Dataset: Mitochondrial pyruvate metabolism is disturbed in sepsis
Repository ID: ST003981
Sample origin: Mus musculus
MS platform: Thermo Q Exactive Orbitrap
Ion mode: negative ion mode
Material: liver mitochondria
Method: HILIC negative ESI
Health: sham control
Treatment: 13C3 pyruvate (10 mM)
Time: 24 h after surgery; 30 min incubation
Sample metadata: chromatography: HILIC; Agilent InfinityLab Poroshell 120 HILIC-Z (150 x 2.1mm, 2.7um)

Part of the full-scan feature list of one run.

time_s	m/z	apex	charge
47	208.950	6.0e6	-
47	177.968	5.9e6	-
47	89.926	9.8e5	-
47	125.024	9.0e5	-
47	233.866	7.7e6	1
47	232.868	4.2e6	-
47	220.959	2.8e6	-
47	174.954	1.7e6	-
47	234.864	1.4e6	-
48	211.929	1.3e6	-
54	207.967	8.8e5	-
56	155.002	1.9e6	-
56	201.025	1.6e6	1
56	122.025	1.4e6	-
56	235.978	1.4e6	-
56	131.035	1.9e6	-
56	115.040	1.5e6	1
56	121.029	1.3e6	1
56	127.040	1.1e6	-
56	145.050	6.8e5	-
56	147.020	5.9e5	-
56	129.056	4.8e5	-
56	97.029	4.6e5	-
57	303.959	1.3e6	-
57	317.975	8.4e6	1
57	316.977	4.5e6	1
57	237.004	8.6e5	-
57	385.962	6.0e5	-
57	112.985	6.0e5	-
57	314.977	4.6e5	-
57	384.964	4.5e5	-
58	399.978	3.9e6	1
58	398.980	2.5e6	1
58	480.984	1.7e6	-
58	297.025	7.5e5	-
58	467.966	6.9e5	-
58	482.979	5.4e5	-
58	236.006	4.8e5	-
59	127.001	9.2e6	-
59	481.982	3.8e6	1
59	141.015	3.5e6	-
59	90.019	2.1e6	-
59	563.985	1.2e6	1
59	645.988	7.8e5	-
59	562.988	7.5e5	-
59	644.990	5.9e5	-
59	727.990	5.5e5	-
59	809.992	4.8e5	1
59	358.992	4.6e5	-
59	166.087	1.9e6	-
60	101.024	3.7e6	-
60	209.004	2.1e6	1
60	127.996	1.4e6	-
60	99.009	1.3e6	-
60	291.006	5.1e6	1
60	373.008	4.6e6	1
60	141.014	1.1e6	-
60	101.061	5.9e5	-
61	212.074	1.5e7	-
61	455.012	3.6e6	1
61	537.016	2.9e6	-
61	169.048	6.9e5	-
61	954.033	4.8e5	-
61	224.022	3.0e6	1
61	701.021	2.4e6	1
61	947.026	6.1e5	-
62	388.027	6.6e6	-
62	913.033	4.8e5	2
62	387.012	4.6e5	-
63	715.538	6.3e5	-
64	961.041	5.0e6	1
64	1043.042	1.9e6	1
64	783.023	1.2e6	1
64	838.541	1.0e6	-
64	674.036	9.1e5	2
64	846.026	8.8e5	2
64	865.025	7.5e5	1
64	920.542	7.4e5	1
64	1002.041	7.4e5	2
64	764.024	6.4e5	-
64	831.031	5.8e5	2
64	1043.544	5.0e5	2
64	969.529	4.7e5	-
64	797.038	1.3e7	1
64	879.040	6.9e6	1
64	731.010	3.6e6	1
64	838.039	2.2e6	1
64	447.033	1.8e6	1
64	920.040	1.8e6	1
64	756.037	1.6e6	1
64	895.014	1.6e6	1
64	365.029	1.5e6	1
64	70.340	1.1e6	-
64	79.451	9.3e5	-
64	961.543	8.6e5	2
64	879.542	7.5e5	-
64	756.539	6.1e5	2
64	723.023	5.4e5	-
64	70.339	4.8e5	-
65	485.002	4.5e6	1
